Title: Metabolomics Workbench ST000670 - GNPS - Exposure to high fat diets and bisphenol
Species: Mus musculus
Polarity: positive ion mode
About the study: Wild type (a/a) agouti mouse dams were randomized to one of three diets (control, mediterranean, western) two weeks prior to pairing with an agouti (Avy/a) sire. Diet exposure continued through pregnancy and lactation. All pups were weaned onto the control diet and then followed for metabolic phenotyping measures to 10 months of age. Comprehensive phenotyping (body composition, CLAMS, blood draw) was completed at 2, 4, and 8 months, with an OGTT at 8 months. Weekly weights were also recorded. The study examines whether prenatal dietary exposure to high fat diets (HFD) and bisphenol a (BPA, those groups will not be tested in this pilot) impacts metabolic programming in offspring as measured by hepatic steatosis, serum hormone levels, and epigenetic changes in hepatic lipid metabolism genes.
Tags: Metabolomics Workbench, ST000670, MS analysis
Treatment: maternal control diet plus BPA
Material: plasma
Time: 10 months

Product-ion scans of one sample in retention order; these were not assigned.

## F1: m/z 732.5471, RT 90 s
89.0601 (1)
133.0853 (4)
177.1115 (2)
184.0726 (7)
221.1381 (1)
503.3073 (1)
528.3444 (3)
546.3549 (19)
547.3312 (14)
715.5187 (2)
732.5466 (100)

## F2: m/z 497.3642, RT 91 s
124.9994 (4)
184.0736 (100)
185.0762 (27)
479.3328 (11)

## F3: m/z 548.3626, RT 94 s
104.1072 (3)
124.9992 (3)
184.0727 (76)
185.0762 (5)
186.0766 (3)
459.2471 (3)
504.3427 (4)
518.3186 (4)
522.3528 (72)
530.3514 (5)
548.3607 (100)

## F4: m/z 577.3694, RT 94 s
184.0733 (4)
509.2638 (39)
522.3518 (7)
548.3618 (25)
550.3276 (3)
568.3364 (92)
577.3704 (100)

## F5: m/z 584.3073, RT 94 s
497.3417 (9)
509.2621 (16)
522.3585 (3)
525.2394 (5)
548.3636 (10)
568.3366 (37)
577.3701 (100)
584.3101 (17)

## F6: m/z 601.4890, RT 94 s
89.0600 (7)
133.0855 (21)
134.0880 (5)
177.1120 (9)
178.1145 (4)
415.2527 (32)
416.2568 (47)
437.1967 (4)
449.1966 (5)
475.2145 (5)
478.2585 (8)
519.3243 (7)
534.2822 (10)
568.3380 (7)
577.3675 (17)
584.3106 (5)
584.4432 (12)
594.3066 (100)

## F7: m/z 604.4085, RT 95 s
184.0720 (5)
415.2532 (10)
416.2570 (16)
546.3547 (53)
594.3047 (18)
601.4696 (100)
604.4143 (8)

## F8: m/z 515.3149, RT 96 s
104.1067 (6)
124.9998 (13)
184.0734 (100)
313.2740 (12)
419.2529 (4)
478.3287 (24)
496.3350 (16)

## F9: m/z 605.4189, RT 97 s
133.0853 (3)
177.1114 (2)
283.1777 (2)
371.2274 (25)
498.3470 (3)
515.3138 (3)
539.4150 (4)
547.3579 (4)
556.4409 (64)
605.4233 (100)

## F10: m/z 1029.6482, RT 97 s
459.2480 (7)
518.3208 (30)
534.2944 (9)
991.6696 (7)
1013.6535 (100)

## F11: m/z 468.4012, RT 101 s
89.0602 (10)
133.0858 (20)
177.1121 (11)
283.1755 (100)
451.3628 (26)

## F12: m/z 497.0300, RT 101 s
86.0976 (4)
104.1079 (21)
105.1109 (5)
124.9999 (7)
184.0735 (100)
185.0763 (26)
314.2773 (5)
478.3295 (7)
479.3331 (40)

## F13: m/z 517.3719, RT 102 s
125.0000 (2)
184.0730 (26)
185.0763 (7)
313.2716 (1)
314.2787 (3)
420.2589 (1)
478.3303 (1)
479.3320 (8)
496.3420 (2)
497.3433 (22)
515.7236 (1)
517.3706 (100)

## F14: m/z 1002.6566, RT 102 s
496.3390 (29)
497.3408 (4)
517.3705 (100)
518.3216 (13)
522.3563 (8)
523.3606 (5)
991.6725 (70)
992.6777 (20)
1002.6595 (21)

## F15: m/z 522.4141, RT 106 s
86.0977 (5)
104.1077 (21)
125.0002 (9)
184.0733 (100)
258.1105 (6)
339.2903 (11)
445.2721 (5)
504.3451 (81)
520.6899 (8)

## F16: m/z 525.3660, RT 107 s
104.1072 (2)
124.9998 (6)
184.0732 (64)
185.0760 (6)
186.0768 (6)
339.2896 (6)
445.2711 (2)
504.3451 (13)
507.3521 (6)
522.3549 (19)
525.3639 (100)

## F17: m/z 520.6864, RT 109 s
104.1075 (13)
124.9985 (5)
184.0726 (68)
195.1228 (4)
265.2530 (3)
308.2945 (8)
337.2767 (4)
339.2894 (100)
363.3080 (8)
380.3348 (5)
419.2533 (4)
461.2517 (4)
462.2985 (23)
475.2079 (3)
480.3088 (95)
480.3430 (6)
496.3362 (6)
502.3308 (14)

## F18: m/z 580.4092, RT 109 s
184.0730 (15)
504.3454 (5)
522.3566 (100)
572.3715 (20)
580.4083 (10)

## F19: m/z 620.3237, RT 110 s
104.1076 (3)
184.0732 (13)
475.2157 (3)
501.2324 (3)
504.2754 (8)
504.3467 (8)
522.3558 (92)
560.3041 (12)
580.4064 (7)
620.3226 (100)

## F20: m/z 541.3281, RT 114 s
104.1077 (4)
184.0734 (59)
492.3457 (13)
504.3437 (4)
510.3555 (100)

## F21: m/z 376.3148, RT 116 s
151.0960 (16)
301.2890 (4)
319.2886 (29)
336.2484 (1)
336.3205 (39)
353.1841 (2)
376.3173 (100)

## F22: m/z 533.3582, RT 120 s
104.1070 (7)
146.9812 (5)
327.2019 (18)
328.2933 (8)
473.2637 (16)
474.2673 (100)
509.4044 (4)
526.4300 (40)

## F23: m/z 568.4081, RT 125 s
184.0731 (8)
327.2907 (8)
473.2631 (76)
492.3451 (4)
510.3550 (54)
532.2789 (4)
532.3365 (100)
532.3868 (11)
568.4053 (7)

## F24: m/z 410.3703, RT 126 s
59.0623 (18)
251.1944 (3)
299.2756 (3)
317.2828 (7)
335.2938 (71)
352.3216 (100)
410.3752 (16)

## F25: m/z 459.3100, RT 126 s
317.2882 (7)
335.2935 (38)
352.3206 (68)
410.3705 (22)
459.3073 (100)

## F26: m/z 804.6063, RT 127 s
133.0846 (3)
177.1119 (2)
531.2733 (1)
589.3246 (42)
591.3577 (11)
787.5739 (1)
804.6043 (100)

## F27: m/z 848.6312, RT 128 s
133.0860 (3)
589.3260 (6)
591.3580 (13)
635.3857 (11)
804.6035 (98)
848.6302 (100)

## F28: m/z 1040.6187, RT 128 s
510.3554 (100)
553.2549 (4)
804.6038 (7)
848.6308 (26)
1040.6206 (19)

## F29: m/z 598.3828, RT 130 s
184.0733 (4)
263.1266 (4)
531.2717 (27)
548.2946 (4)
569.2267 (100)
569.4180 (6)
598.3843 (23)

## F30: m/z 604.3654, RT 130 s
74.0969 (6)
184.0737 (6)
263.1263 (4)
397.2016 (3)
531.2722 (30)
546.3572 (6)
548.3015 (3)
569.2286 (100)
569.4162 (5)
580.3726 (5)
598.3864 (37)
604.3629 (38)

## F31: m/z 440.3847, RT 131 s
89.0604 (4)
90.0643 (6)
133.0840 (23)
134.0888 (10)
135.0910 (4)
239.1469 (42)
240.1511 (21)
241.1544 (52)
292.9973 (6)
321.0333 (15)
331.2155 (8)
333.2498 (16)
359.2548 (5)
375.2578 (5)
375.2953 (14)
377.0920 (25)
377.2653 (100)
377.2991 (19)
377.3271 (11)
379.2347 (7)
395.1995 (7)
417.2973 (5)
417.3137 (5)
421.1765 (6)
421.2930 (11)
421.3511 (5)
423.3578 (23)
440.3793 (51)

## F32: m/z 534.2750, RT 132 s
184.0733 (3)
244.9971 (6)
321.0294 (6)
377.0917 (18)
433.1544 (100)
443.3350 (16)
455.1362 (23)
489.2169 (6)
511.1982 (59)
511.3594 (17)
534.2754 (58)

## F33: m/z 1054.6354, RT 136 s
184.0728 (9)
524.3704 (100)
672.5238 (6)
721.5073 (32)
1054.6367 (18)

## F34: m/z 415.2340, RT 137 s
119.0882 (4)
295.1964 (7)
301.2112 (3)
313.2044 (40)
331.2166 (67)
332.2144 (4)
355.2108 (6)
355.2820 (100)
373.2252 (15)
373.2556 (4)
378.2687 (78)
378.3604 (18)
415.2280 (9)

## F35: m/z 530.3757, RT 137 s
86.0973 (1)
104.1065 (1)
131.0068 (1)
149.0172 (1)
274.2744 (4)
295.2217 (1)
313.2051 (18)
327.2181 (1)
331.2158 (29)
336.2199 (2)
341.3055 (12)
345.2325 (2)
347.3136 (6)
355.2194 (2)
355.2517 (3)
355.2831 (17)
373.2252 (5)
373.2641 (4)
375.2291 (1)
378.2700 (13)
378.3593 (4)
415.2247 (1)
415.2859 (9)
471.3057 (25)
530.3790 (100)

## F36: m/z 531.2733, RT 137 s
117.0720 (3)
119.0856 (71)
133.0649 (15)
235.1483 (5)
243.1029 (4)
263.1311 (5)
274.2733 (3)
279.1333 (2)
285.2773 (3)
307.1184 (2)
313.2047 (6)
313.2207 (2)
331.2156 (12)
341.3089 (20)
347.3114 (7)
355.2773 (10)
373.2609 (4)
378.2677 (6)
397.1994 (3)
411.1796 (5)
415.2827 (6)
471.2784 (3)
471.3029 (42)
472.2964 (7)
529.5922 (3)
531.2755 (100)

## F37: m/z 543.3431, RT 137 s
119.0855 (7)
133.0622 (8)
240.0985 (8)
263.1290 (6)
307.1146 (4)
313.2079 (7)
341.3037 (13)
342.3073 (9)
347.3136 (6)
355.2803 (4)
373.2588 (6)
397.1972 (7)
411.1788 (7)
471.3090 (37)
472.3134 (14)
526.3777 (4)
530.3763 (86)
531.1321 (8)
531.2754 (100)
531.3808 (54)

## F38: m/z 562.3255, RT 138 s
146.9823 (9)
341.3057 (27)
487.2794 (62)
503.2531 (13)
546.3535 (100)
562.3267 (66)

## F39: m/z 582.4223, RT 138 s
184.0724 (46)
341.3029 (8)
487.2809 (29)
503.2522 (14)
506.3571 (4)
524.3712 (100)
546.3509 (42)
562.3262 (73)
582.4226 (12)

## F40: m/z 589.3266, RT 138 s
59.0625 (19)
184.0725 (25)
341.3062 (3)
487.2807 (8)
503.2580 (7)
506.3588 (3)
524.3691 (71)
546.3541 (13)
562.3251 (23)
582.4216 (6)
589.3278 (100)

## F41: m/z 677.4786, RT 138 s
524.3703 (3)
573.4147 (6)
589.3269 (9)
589.4309 (13)
617.1789 (7)
633.4540 (100)
677.4812 (57)

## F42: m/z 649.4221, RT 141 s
177.1120 (3)
371.2271 (32)
526.3751 (5)
567.4469 (6)
584.4722 (100)
649.4266 (88)

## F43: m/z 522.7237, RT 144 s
104.1071 (12)
125.0011 (16)
184.0729 (100)
504.3507 (35)

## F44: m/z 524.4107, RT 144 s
86.0978 (6)
104.1077 (23)
124.9998 (10)
184.0732 (88)
184.9606 (4)
258.1097 (7)
341.3056 (15)
447.2869 (6)
506.3592 (100)
522.6993 (11)

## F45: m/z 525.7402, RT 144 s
86.0975 (4)
104.1078 (18)
105.1108 (6)
124.9997 (7)
184.0733 (100)
185.0762 (26)
342.3088 (5)
507.3639 (48)
523.6959 (5)

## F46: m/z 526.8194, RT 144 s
104.1071 (9)
105.1103 (4)
124.9998 (9)
184.0733 (100)
185.0760 (37)
186.0771 (13)
341.3058 (3)
342.3093 (9)
448.2890 (3)
507.3639 (25)
508.3654 (18)

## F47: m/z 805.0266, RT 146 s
104.1072 (7)
184.0731 (2)
341.3058 (1)
477.2283 (3)
503.2465 (2)
506.2901 (4)
506.3594 (7)
507.3613 (1)
513.8066 (1)
524.3688 (4)
538.3853 (1)
543.3445 (8)
543.8475 (2)
545.3442 (3)
550.8306 (5)
562.3173 (6)
622.3383 (33)
622.4010 (2)
805.0266 (100)

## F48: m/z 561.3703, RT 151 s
59.0624 (2)
133.0857 (1)
177.1131 (1)
239.1485 (21)
435.3674 (12)
452.3941 (27)
497.2134 (1)
502.3100 (1)
559.6005 (1)
561.3770 (100)

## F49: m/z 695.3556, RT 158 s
59.0626 (12)
525.1776 (2)
581.2419 (7)
637.3035 (11)
638.3085 (1)
682.3613 (23)
695.3577 (100)

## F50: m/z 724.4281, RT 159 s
88.0763 (4)
88.1131 (100)
581.2416 (5)
637.3008 (10)
695.3574 (54)
722.0854 (3)

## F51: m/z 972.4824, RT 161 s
581.2430 (15)
637.3038 (100)
638.3110 (24)
654.3315 (32)
655.3361 (7)
972.4833 (18)
